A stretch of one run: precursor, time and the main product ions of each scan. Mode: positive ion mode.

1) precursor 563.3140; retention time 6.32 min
strong (>30%): 104.1072 507.2484 508.2554
medium (5-30%): 146.9817 179.1163 184.0735 288.9207 383.2636 550.3240
weak (<5%): 289.1835

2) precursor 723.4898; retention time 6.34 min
strong (>30%): 723.4876
medium (5-30%): 518.3215
weak (<5%): 297.0397

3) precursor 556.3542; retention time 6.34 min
strong (>30%): 556.3505
medium (5-30%): 104.1052 246.1595 495.2531 553.3362

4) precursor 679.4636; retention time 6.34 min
strong (>30%): 679.4589
medium (5-30%): 104.1067 177.1120
weak (<5%): 184.0749 237.1127 366.0323 523.1729 526.6698

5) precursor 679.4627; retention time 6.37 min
strong (>30%): 679.4616
weak (<5%): 184.0746 462.2552 483.2474 501.0150

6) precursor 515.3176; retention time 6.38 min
strong (>30%): 146.9823 459.2487 512.3219 512.8301
medium (5-30%): 86.0958 104.1063 184.0743 313.2753 460.2494 513.3361

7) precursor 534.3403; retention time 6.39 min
strong (>30%): 534.3388
medium (5-30%): 193.1330 531.3169
weak (<5%): 85.0694 145.1229 336.8961 454.1657 477.9285 531.2790

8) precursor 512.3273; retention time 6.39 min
strong (>30%): 512.3272
medium (5-30%): 89.0589 135.0923 507.7133 509.3095 510.3227

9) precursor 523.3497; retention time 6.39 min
strong (>30%): 104.1070 184.0741 520.3386 521.3435
medium (5-30%): 105.1112 159.1380 185.0765 258.1153 320.8893 521.2836

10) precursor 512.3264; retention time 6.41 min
strong (>30%): 512.3239
medium (5-30%): 509.3215
weak (<5%): 184.0721 417.8741 457.0365

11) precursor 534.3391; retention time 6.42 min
strong (>30%): 534.3354
medium (5-30%): 184.0714 236.1248 531.3259

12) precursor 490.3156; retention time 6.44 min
strong (>30%): 490.3114
medium (5-30%): 184.0677 288.9231
weak (<5%): 330.9937 341.0160

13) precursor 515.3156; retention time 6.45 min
strong (>30%): 104.1074 459.2484
medium (5-30%): 313.2748 460.2505 478.3301 485.7760 486.2780 515.3135
weak (<5%): 86.0966 146.9816

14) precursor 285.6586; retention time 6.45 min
strong (>30%): 104.1076 112.9915 184.0737
medium (5-30%): 125.0010 136.9313 154.9418 162.9467 180.9574 192.9580 210.9697

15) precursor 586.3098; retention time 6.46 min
strong (>30%): 104.1071 459.2476 518.3205
medium (5-30%): 86.0979 146.9824 313.2791 437.2049 460.2498 584.3483
weak (<5%): 482.7390

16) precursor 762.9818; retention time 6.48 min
strong (>30%): 104.1071 518.3210 762.9805
medium (5-30%): 184.0729 459.2479 515.3158 515.8138 516.3129 519.3243
weak (<5%): 105.1094

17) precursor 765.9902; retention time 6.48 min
strong (>30%): 104.1072 518.3214 519.3228 762.9785 763.4833
medium (5-30%): 459.2471 515.3127 515.8148 763.9844 764.4802

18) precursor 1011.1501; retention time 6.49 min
strong (>30%): 104.1070 518.3217 519.3278
medium (5-30%): 496.3397 497.3365 1011.1481
weak (<5%): 105.1125 520.3372

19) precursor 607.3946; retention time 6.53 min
strong (>30%): 104.1066 240.0991 469.9904 544.3271 545.3348 560.2972 604.3691 604.8832

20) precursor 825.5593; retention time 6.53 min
strong (>30%): 825.5536
medium (5-30%): 184.0723
weak (<5%): 104.1100 146.9828 544.3458

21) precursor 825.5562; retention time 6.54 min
strong (>30%): 825.5556
medium (5-30%): 159.0798 184.0733

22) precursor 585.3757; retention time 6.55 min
strong (>30%): 585.3740
medium (5-30%): 104.1053 518.3206 582.8524 583.3575
weak (<5%): 89.0591 101.0673 123.0800

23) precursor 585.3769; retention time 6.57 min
strong (>30%): 585.3734
medium (5-30%): 89.0593 191.1249 582.3505
weak (<5%): 227.0542 281.1782 558.0087 582.6869 582.8589

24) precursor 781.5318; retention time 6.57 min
strong (>30%): 184.0719 781.5274
medium (5-30%): 147.1008 157.0832 622.0408

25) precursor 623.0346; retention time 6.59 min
strong (>30%): 540.0053 623.0313
medium (5-30%): 393.9715 413.9771 415.9721 455.9866 475.9947 477.9893 541.0075 558.0161

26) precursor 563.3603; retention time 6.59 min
strong (>30%): 563.3599
medium (5-30%): 177.1147 475.2125 518.2606
weak (<5%): 133.0870 288.9346 411.0842 458.0717 560.3369

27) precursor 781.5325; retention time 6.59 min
strong (>30%): 184.0736 781.5283
medium (5-30%): 472.9484
weak (<5%): 315.1870

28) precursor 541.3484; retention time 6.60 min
strong (>30%): 104.1080 485.2665 541.3431
medium (5-30%): 133.0851 146.9810 486.2623
weak (<5%): 173.9557 184.0738 200.9508 538.6581

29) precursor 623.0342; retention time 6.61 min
strong (>30%): 540.0068 623.0301
medium (5-30%): 393.9718 413.9780 415.9716 455.9875 475.9911 477.9897 541.0060 558.0167

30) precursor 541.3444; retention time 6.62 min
strong (>30%): 104.1075 485.2643
medium (5-30%): 146.9820 486.2660 541.3419
weak (<5%): 86.0978 339.2885 504.3444

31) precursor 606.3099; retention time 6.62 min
strong (>30%): 104.1077
medium (5-30%): 339.2189 457.2022 485.2590 486.2672 504.2777 544.3290 545.3367 560.3097 606.3046

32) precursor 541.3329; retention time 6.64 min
strong (>30%): 104.1074 485.2640
medium (5-30%): 86.0977 486.2672 511.7891 541.3344
weak (<5%): 146.9814 339.2908 504.3417

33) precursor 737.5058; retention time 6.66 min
strong (>30%): 737.5044
medium (5-30%): 104.1058 463.2270 544.3322
weak (<5%): 260.0918 709.3262

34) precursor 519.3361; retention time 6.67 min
strong (>30%): 104.1073 184.0733
medium (5-30%): 504.3454 519.3336
weak (<5%): 86.0964 185.0766

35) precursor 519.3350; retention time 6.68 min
strong (>30%): 104.1083 184.0742 519.3319
medium (5-30%): 339.2913 459.2458 504.3443
weak (<5%): 125.0007 258.1068

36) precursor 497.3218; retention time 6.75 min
strong (>30%): 184.0743 497.3195
medium (5-30%): 104.1070 185.0834 494.3090
weak (<5%): 479.3332

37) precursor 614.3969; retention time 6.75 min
strong (>30%): 614.3893
medium (5-30%): 89.0592 177.1136 191.1239 269.1385 279.2167 305.6662 611.2924 611.8918

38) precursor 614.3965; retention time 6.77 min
strong (>30%): 614.3968
medium (5-30%): 104.1077
weak (<5%): 159.1321 611.8813

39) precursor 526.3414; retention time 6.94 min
strong (>30%): 184.0730
medium (5-30%): 185.0760 341.3054 524.3704 526.3376

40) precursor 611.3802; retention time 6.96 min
strong (>30%): 611.3764
medium (5-30%): 104.1072 487.2838 506.2962
weak (<5%): 146.9791 184.0720 341.3067 477.2276 546.3582 608.3165

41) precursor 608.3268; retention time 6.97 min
strong (>30%): 104.1069 171.0993 506.2892 608.3231
medium (5-30%): 184.0744 448.2191 477.2297 487.2771 503.2512 548.3414

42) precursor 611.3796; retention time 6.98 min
strong (>30%): 611.3771
medium (5-30%): 104.1061 184.0743 297.1702 478.2324 487.2800 503.2482 608.3297
weak (<5%): 341.3092 609.3211

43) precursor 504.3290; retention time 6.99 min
strong (>30%): 461.2623 504.3227
medium (5-30%): 342.3061 387.1363 443.2615 444.2627 462.2620 463.2717 501.8205

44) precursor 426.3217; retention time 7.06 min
strong (>30%): 85.0288 417.3166
medium (5-30%): 277.8657 345.6525 367.2961

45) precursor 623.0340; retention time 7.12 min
strong (>30%): 540.0061 623.0322
medium (5-30%): 393.9683 413.9734 415.9718 455.9893 457.9819 475.9951 477.9885 558.0191

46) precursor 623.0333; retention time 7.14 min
strong (>30%): 540.0054 623.0321
medium (5-30%): 393.9727 413.9799 415.9746 455.9897 475.9938 477.9883 541.0120 558.0192

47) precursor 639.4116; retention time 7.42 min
strong (>30%): 639.4069
weak (<5%): 80.9491 343.2528 368.9082 583.8115 637.3821

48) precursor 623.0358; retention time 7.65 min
strong (>30%): 540.0069 623.0346
medium (5-30%): 331.9525 393.9724 413.9805 415.9702 455.9856 477.9894 541.0102 558.0135

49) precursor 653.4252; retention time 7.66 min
strong (>30%): 653.4211
weak (<5%): 235.1409 274.1798 426.3184 491.3594 650.7528

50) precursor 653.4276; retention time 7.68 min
strong (>30%): 653.4225
medium (5-30%): 425.3040
weak (<5%): 87.0435 426.3186

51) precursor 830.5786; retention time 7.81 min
strong (>30%): 184.0733
medium (5-30%): 185.0787 776.6031 830.5717

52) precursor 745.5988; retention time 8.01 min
strong (>30%): 184.0732 385.2727 601.5040
medium (5-30%): 185.0817 279.2682 313.2864 364.2574 386.2773 600.5110 607.4854

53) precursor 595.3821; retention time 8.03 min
strong (>30%): 319.1930 337.2058 595.3793
medium (5-30%): 109.1009 320.1971 325.2074 355.2100 575.5262 576.5264 593.5388

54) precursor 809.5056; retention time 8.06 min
strong (>30%): 184.0737 809.5024
weak (<5%): 185.0773

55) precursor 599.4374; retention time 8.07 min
strong (>30%): 319.1942 337.2054 338.2055
medium (5-30%): 237.1114 320.2010 355.2130

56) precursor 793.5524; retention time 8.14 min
strong (>30%): 184.0739
medium (5-30%): 185.0766 666.4844 667.4827 725.5595 726.5617
weak (<5%): 146.9836 147.1020 186.0755

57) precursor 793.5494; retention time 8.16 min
strong (>30%): 184.0741
medium (5-30%): 185.0783 666.4858 667.4885 725.5533 726.5599
weak (<5%): 177.1123 186.0744 542.4947 605.5679

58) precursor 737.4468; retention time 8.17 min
strong (>30%): 184.0746 313.2720 599.4992
medium (5-30%): 95.0855 107.0871 151.0866 203.1797 600.5062 737.4432
weak (<5%): 269.2224

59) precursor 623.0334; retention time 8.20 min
strong (>30%): 540.0047 623.0316
medium (5-30%): 393.9679 413.9784 415.9728 455.9832 475.9965 477.9885 541.0062 558.0167

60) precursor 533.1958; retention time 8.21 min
strong (>30%): 161.0965 231.1747 382.1823
medium (5-30%): 175.1118 232.1785 383.1866
weak (<5%): 371.2698 384.1838

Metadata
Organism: Homo sapiens
MS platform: maXis
Study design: Stool and serum metabolomes of patients with inflammatory bowel disease (Crohn's disease, ulcerative colitis) and healthy controls were profiled by untargeted LC-MS/MS. The design compares disease groups and sample types to find molecular signatures of Crohn's disease location and severity.
Clinical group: inflammatory bowel disease
Material: blood serum
Project: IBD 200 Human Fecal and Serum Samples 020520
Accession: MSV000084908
